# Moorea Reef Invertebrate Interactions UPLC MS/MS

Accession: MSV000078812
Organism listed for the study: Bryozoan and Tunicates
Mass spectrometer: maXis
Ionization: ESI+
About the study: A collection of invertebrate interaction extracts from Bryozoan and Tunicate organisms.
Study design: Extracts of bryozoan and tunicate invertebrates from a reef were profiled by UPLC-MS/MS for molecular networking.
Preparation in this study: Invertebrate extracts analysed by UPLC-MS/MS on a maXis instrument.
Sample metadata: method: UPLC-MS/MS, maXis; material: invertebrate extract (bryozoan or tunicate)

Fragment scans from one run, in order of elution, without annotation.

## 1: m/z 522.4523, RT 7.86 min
strong (>30%): 112.053 184.076 244.227 254.286 411.347 435.192 480.347 493.319 502.684 522.448
medium (5-30%): 188.867 195.100 218.934 236.208 244.185 245.234 246.234 268.948 302.143 350.217 387.241 421.269 431.024 455.341 480.303 481.319 510.806 519.411

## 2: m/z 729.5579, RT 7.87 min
strong (>30%): 56.989 68.097 173.087 179.147 184.072 301.173 333.206 337.274 340.287 356.224 365.306 376.259 418.880 420.759 508.310 522.467 526.774 540.470 544.464 558.490 572.511 573.510 574.517 588.539 592.492 659.291 660.288 726.453

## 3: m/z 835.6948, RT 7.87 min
strong (>30%): 184.072
medium (5-30%): 61.047 98.099 159.079 173.100 185.085 186.077 187.018 235.127 286.190 288.915 290.212 308.905 341.128 380.266 389.133 457.223 478.419 527.289 553.255 559.802 621.385 628.770 629.448 659.287 697.539 821.691 833.277

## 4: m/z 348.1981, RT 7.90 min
strong (>30%): 219.173
medium (5-30%): 111.085 138.094 154.999 159.109 179.143 187.170 193.030 194.989 196.007 203.142 218.993 219.114 220.127 220.178 225.110 227.103 236.117 243.092 255.095 260.165 298.166 317.137 317.199 331.272 335.153 336.160 348.194

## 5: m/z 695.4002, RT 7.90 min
strong (>30%): 659.286
medium (5-30%): 125.001 144.016 159.991 185.076 213.794 273.214 281.272 367.277 410.223 430.726 532.780 538.493 539.491 541.293 542.489 544.521 556.507 557.505 560.501 581.246 582.240 637.306 640.474 657.896 691.336 692.318 693.559

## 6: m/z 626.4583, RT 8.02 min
strong (>30%): 176.992 583.411 584.409
medium (5-30%): 117.084 122.106 178.987 281.235 288.922 293.239 359.256 364.747 367.758 375.227 380.724 381.742 397.210 473.488 488.436 500.452 504.465 507.220 565.399 583.503 585.400 586.438 624.434 624.490 626.456

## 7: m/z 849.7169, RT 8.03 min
strong (>30%): 184.072
medium (5-30%): 70.949 125.000 168.200 185.077 186.073 202.988 215.125 217.125 278.079 290.252 301.211 354.267 409.280 435.292 444.885 450.288 455.265 463.351 519.256 535.258 635.381 659.278 665.571 717.282 717.415 832.580 849.709

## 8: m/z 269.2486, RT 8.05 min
strong (>30%): 95.085 122.165 125.099 141.021 154.939 177.177 231.838 267.189
medium (5-30%): 135.141 243.098

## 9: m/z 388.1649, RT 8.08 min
strong (>30%): 62.948 77.909 94.984 130.089 147.115 174.137 193.030 196.006 197.135 197.997 198.025 207.062 210.208 211.005 223.153 242.122 253.145 290.716 297.277 345.214 349.256 349.751 351.304 361.150 363.239 374.166 386.174 386.395

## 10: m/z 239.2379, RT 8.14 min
strong (>30%): 97.989 116.934 121.103 124.988 131.005 134.943 152.955 181.012 196.110
medium (5-30%): 142.965

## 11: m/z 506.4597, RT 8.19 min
strong (>30%): 228.233 229.232 506.453
medium (5-30%): 121.969 155.108 157.098 158.959 165.084 199.146 200.197 205.059 228.283 240.920 245.155 275.273 301.211 323.933 343.162 347.290 371.159 377.251 443.170 459.292 464.323 466.365 487.402 490.706 504.444

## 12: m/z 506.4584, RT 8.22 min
strong (>30%): 123.081 158.045 200.199 228.230 363.237
medium (5-30%): 102.002 166.853 185.126 189.118 194.087 195.097 207.040 229.237 256.262 275.224 288.929 293.153 301.245 323.257 327.230 352.252 361.242 418.192 446.362 463.325 464.313 478.287 504.348

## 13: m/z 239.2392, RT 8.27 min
strong (>30%): 98.974 112.991 131.001 149.011
medium (5-30%): 81.004 100.988 101.022 107.084 109.102 123.092 132.008 145.013 167.017

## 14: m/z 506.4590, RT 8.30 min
strong (>30%): 200.201 228.231
medium (5-30%): 83.866 105.873 120.917 122.092 171.057 195.017 201.199 220.116 229.184 229.234 259.133 264.266 278.218 292.313 305.990 325.173 327.235 350.332 359.245 361.276 437.473 447.291 503.408 503.469 504.375 506.452

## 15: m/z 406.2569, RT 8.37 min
strong (>30%): 406.253
medium (5-30%): 119.087 196.114
weak (<5%): 95.085 111.118 135.075 140.064 156.103 160.132 161.128 172.107 184.070 192.145 193.102 197.115 210.131 211.144 212.079 231.179 231.975 246.213 249.152 272.876 292.905 346.135 363.199 367.217 398.377

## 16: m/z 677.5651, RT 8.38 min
strong (>30%): 522.522 523.524
medium (5-30%): 123.123 149.140 162.029 264.264 265.265 299.191 313.210 322.225 338.905 343.406 397.331 443.309 466.873 502.493 508.660 520.514 521.513 522.452 523.589 540.489 542.484 551.284 674.382 674.518 675.393 675.488

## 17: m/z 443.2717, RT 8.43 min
strong (>30%): 323.224 324.225 341.235 342.238 359.246
medium (5-30%): 93.067 112.994 131.001 135.114 138.136 139.098 157.098 173.141 190.131 232.211 238.109 240.226 245.249 285.289 334.929 347.193 360.251 360.360 383.250 387.373 419.930 422.346 441.351

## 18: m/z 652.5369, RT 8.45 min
strong (>30%): 652.531
medium (5-30%): 100.113 104.104 115.001 123.118 135.123 158.965 184.067 214.160 219.113 226.956 228.967 235.236 237.110 257.172 308.306 326.270 344.264 379.328 384.333 397.218 468.213 474.336 530.514 591.929 595.326 650.420 650.510

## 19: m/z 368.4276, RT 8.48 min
strong (>30%): 368.425
medium (5-30%): 95.085 105.068 117.066 147.082 149.127 149.935 154.072 159.983 178.011 183.124 187.873 200.152 205.058 214.018 214.172 222.216 230.097 264.255 295.244 296.188 297.260 321.208 325.196 330.170 345.224 350.335
weak (<5%): 172.966

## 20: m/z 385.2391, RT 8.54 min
strong (>30%): 74.934 121.103 124.997 136.937 145.101 157.101 171.113 179.173 183.122 185.134 203.177 209.140 211.151 213.162 214.184 225.163 226.168 229.193 230.007 239.185 241.226 253.196 265.206 267.700 303.171 316.102 337.208 350.272

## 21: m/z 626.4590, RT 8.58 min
strong (>30%): 104.106 120.967 145.992 158.965 161.143 176.991 185.121 193.157 220.934 272.029 282.156 289.913 301.145 337.252 342.234 343.250 353.234 362.032 367.197 385.223 405.298 429.333 443.212 467.328 565.407 583.412 584.420 624.522

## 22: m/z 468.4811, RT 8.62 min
strong (>30%): 212.236 213.241 230.245 283.261
medium (5-30%): 86.965 175.976 177.102 179.106 179.143 184.203 185.208 219.202 231.252 243.129 256.257 281.732 283.308 284.267 294.311 311.292 347.293 359.191 370.317 371.305 376.285 384.813 403.325 457.319

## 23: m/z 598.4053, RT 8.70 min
strong (>30%): 107.086 109.104 127.109 166.090 173.068 189.129 213.131 218.789 238.149 239.141 301.258 316.307 363.964 364.226 373.293 390.259 395.269 425.770 430.313 437.310 462.882 505.858 533.348 534.488 579.390 595.371 596.364 596.593

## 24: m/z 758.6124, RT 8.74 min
strong (>30%): 184.071 577.561
medium (5-30%): 121.112 127.154 164.006 185.075 186.121 190.008 193.199 206.065 277.181 280.089 293.284 320.216 351.219 383.243 384.245 404.361 431.185 532.495 534.494 575.531 578.563 587.464 588.468 606.467 737.565 756.572

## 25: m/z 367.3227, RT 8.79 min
strong (>30%): 103.071 123.041 149.020 159.985 228.979 256.259 271.176 309.166 323.256 324.230 325.226 337.123 341.016 341.235 350.331 359.242 360.249 365.198 365.282
medium (5-30%): 196.001 301.217 342.369 357.703 360.810

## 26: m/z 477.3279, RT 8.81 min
strong (>30%): 153.054 169.116 191.973 239.120 330.289 477.327
medium (5-30%): 137.128 163.110 171.061 193.044 268.295 277.134 297.795 331.233 332.930 338.816 347.285 352.236 359.199 407.298 448.216 456.219 471.313 472.708 475.304 475.327 475.382 475.492

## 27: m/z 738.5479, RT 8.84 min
strong (>30%): 145.999 155.108 164.009 184.073 191.106 193.154 226.948 239.126 329.240 363.194 409.202 431.416 457.413 465.213 480.372 501.609 527.682 528.317 546.460 575.533 599.568 681.485 692.473 695.512 735.468 735.617 736.592 738.544

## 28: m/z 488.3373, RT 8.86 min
strong (>30%): 119.080 165.054 216.919 264.193 326.102 347.363 421.264 424.319 437.722 485.240 485.354 485.479 488.331
medium (5-30%): 123.083 175.146 200.197 263.176 279.177 329.263 349.201 350.894 357.140 445.299 449.388 467.821 468.368 486.451 486.490

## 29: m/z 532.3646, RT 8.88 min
strong (>30%): 465.218 467.251 529.229 532.360
medium (5-30%): 104.110 117.090 120.048 178.112 209.140 210.119 220.777 255.285 255.874 256.267 288.229 307.253 313.166 329.244 383.308 414.494 421.313 458.298 462.344 466.222 494.334 499.441 521.773 529.495

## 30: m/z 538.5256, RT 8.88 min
strong (>30%): 256.264 309.277 538.518
medium (5-30%): 77.974 153.090 158.966 164.924 182.121 187.148 193.077 200.202 201.200 207.097 226.955 230.951 234.106 251.083 256.170 257.265 273.237 301.110 309.216 310.282 311.285 312.328 365.179 397.289 495.278

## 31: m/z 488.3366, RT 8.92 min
strong (>30%): 488.331
medium (5-30%): 161.064 166.083 172.038 177.107 189.131 213.099 216.928 226.946 285.164 324.291 348.342 355.249 375.248 421.292 430.821 432.308 447.324 453.487 481.654 485.332 485.827
weak (<5%): 288.923 342.333 375.325 419.343 485.463 486.283

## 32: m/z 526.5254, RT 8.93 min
strong (>30%): 283.261
medium (5-30%): 111.116 130.039 144.101 217.142 221.058 242.250 253.151 253.303 257.265 270.284 284.294 284.299 285.264 288.289 297.277 304.179 311.295 312.371 323.239 342.271 343.113 374.362 392.222 409.862 455.896 465.488 524.543

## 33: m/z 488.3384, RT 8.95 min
strong (>30%): 184.072 213.235 233.160 240.185 240.234 258.195 265.193 284.124 311.296 330.238 330.889 344.304 355.258 356.257 370.876 375.336 390.353 398.874 401.155 403.269 409.198 430.310 469.384 485.381 485.472 486.230 486.375 486.467

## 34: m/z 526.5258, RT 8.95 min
strong (>30%): 256.261 283.263 297.278 526.519
medium (5-30%): 102.092 123.076 135.123 144.099 193.099 242.250 242.952 243.268 257.262 260.235 267.780 269.262 269.290 270.276 284.262 288.283 301.137 342.255 370.236 373.350 413.265 445.366 461.341 485.367

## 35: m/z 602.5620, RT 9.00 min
strong (>30%): 135.116 203.095 284.293 285.294 432.453 467.259 478.952 539.526 600.479 600.550
medium (5-30%): 121.099 153.093 159.084 163.980 187.154 197.128 221.985 245.171 253.091 256.269 311.167 329.199 346.267 350.298 539.712 558.870 569.362 599.585

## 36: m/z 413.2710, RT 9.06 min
strong (>30%): 189.015 301.140 413.269
medium (5-30%): 56.078 104.106 119.082 121.061 135.081 137.137 148.121 168.145 171.007 174.129 184.071 184.127 199.148 201.158 212.157 228.152 229.147 230.918 239.178 255.215 255.285 295.309 302.143 352.348 377.984

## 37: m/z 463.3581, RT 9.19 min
strong (>30%): 463.353
medium (5-30%): 125.939 177.089 193.082 240.028 269.175 287.257 290.312 330.332 426.242 443.215 461.344
weak (<5%): 123.085 163.906 223.055 226.952 330.231 376.292 403.205 416.424 417.358 460.417 461.271

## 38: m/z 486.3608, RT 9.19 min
strong (>30%): 244.094 249.135 262.089 264.931 288.023 307.229 317.245 374.224 375.234 390.861 434.271 440.339 445.240 452.297 460.157 484.388

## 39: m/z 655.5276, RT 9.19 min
strong (>30%): 226.952 334.311 498.464 499.468 512.486 516.480 520.511 530.486
medium (5-30%): 104.106 123.118 135.003 137.055 140.043 149.132 165.162 217.045 226.988 256.256 257.224 260.241 261.240 319.132 359.772 518.486 530.575 531.496 571.423 653.552

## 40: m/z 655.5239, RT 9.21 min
strong (>30%): 123.114 257.227 275.249 458.017 498.467 512.481 516.475 517.483 518.489 530.487 531.481
medium (5-30%): 108.082 159.116 190.052 203.137 226.949 242.205 291.147 293.299 317.206 351.337 476.217 499.468 502.522 513.481 520.515 612.698 637.503

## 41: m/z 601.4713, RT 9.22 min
strong (>30%): 112.120 158.976 161.064 226.951 242.912 249.220 260.957 264.267 288.269 290.279 300.285 311.293 328.316 343.213 343.257 421.345 423.774 433.463 459.410 479.365 502.865 528.939 543.363 586.512 598.560 599.493 599.548 601.469

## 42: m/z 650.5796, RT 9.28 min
strong (>30%): 650.571
medium (5-30%): 130.009 147.077 193.077 216.045 226.952 242.922 252.272 255.117 264.271 277.157 334.303 349.186 351.285 367.223 390.004 496.481 508.842 516.478 523.514 530.487 559.438 580.387 616.791 630.450 635.414 647.617 648.413

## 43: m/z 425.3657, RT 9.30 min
strong (>30%): 49.945 128.033 135.116 146.986 158.024 165.049 181.127 187.143 211.147 211.960 220.110 221.117 222.904 263.131 273.112 273.218 277.137 295.176 302.333 317.132 358.152 366.416 419.193 423.267
medium (5-30%): 423.766

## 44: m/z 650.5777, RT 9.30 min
strong (>30%): 516.482 650.570
medium (5-30%): 104.107 129.998 223.103 226.953 261.089 267.134 285.154 308.908 310.904 341.223 347.223 364.226 370.271 446.307 461.327 466.867 486.209 494.496 498.513 507.506 517.367 530.484 632.450 647.461 648.436 648.492

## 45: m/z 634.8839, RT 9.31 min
strong (>30%): 158.963 226.950
medium (5-30%): 97.095 106.049 142.936 179.144 184.071 203.189 226.772 228.951 229.166 264.277 274.188 294.926 304.211 314.171 363.251 367.166 377.243 416.696 506.492 550.392 572.498 598.388 598.602 631.472 631.537 631.575

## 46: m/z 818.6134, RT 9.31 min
strong (>30%): 184.073
medium (5-30%): 67.972 135.077 141.987 170.947 184.111 184.997 185.074 278.224 279.101 281.138 478.721 759.525 761.531 781.993 816.581 816.604
weak (<5%): 165.006 222.109 366.903 369.969 379.917 421.166 663.535 691.558 815.511 816.559 816.715

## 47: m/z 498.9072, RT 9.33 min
strong (>30%): 158.962 159.970 226.950
medium (5-30%): 53.928 59.945 142.962 212.237 219.169 221.132 226.979 227.030 230.244 240.268 279.094 300.889 311.300 321.203 322.867 381.329 385.301 400.932 429.299 433.289 444.212 453.686 459.338 461.326 461.373

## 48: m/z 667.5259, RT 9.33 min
strong (>30%): 528.480
medium (5-30%): 123.116 156.045 158.963 163.906 166.178 173.096 184.074 185.132 197.127 276.217 284.218 308.267 346.322 347.322 348.324 350.305 357.196 362.917 386.246 388.838 432.291 529.480 546.501 603.247 605.428 664.456 664.497

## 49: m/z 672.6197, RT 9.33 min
strong (>30%): 516.477 516.504 534.489 535.486 672.610
medium (5-30%): 140.045 141.049 158.966 162.035 165.156 169.100 226.950 240.262 262.253 274.250 292.302 296.253 298.905 343.272 390.255 449.274 517.480 532.508 534.911 535.270 535.565 536.513 548.533

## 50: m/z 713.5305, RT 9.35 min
strong (>30%): 262.253 325.275 326.273 339.289 392.289 517.490 558.487 559.484
medium (5-30%): 107.094 111.080 111.118 121.097 123.083 125.136 139.112 140.047 155.110 156.040 163.147 177.152 184.074 247.240 252.231 263.269 291.194 393.285 572.518 710.569

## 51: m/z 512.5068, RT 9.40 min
strong (>30%): 226.256 256.261 512.503
medium (5-30%): 123.039 144.044 150.952 158.963 169.083 175.142 184.073 198.235 226.949 228.240 230.257 257.267 271.233 273.097 274.272 283.263 362.865 401.316 418.298 445.308 453.348 469.795 509.297 510.321 510.599
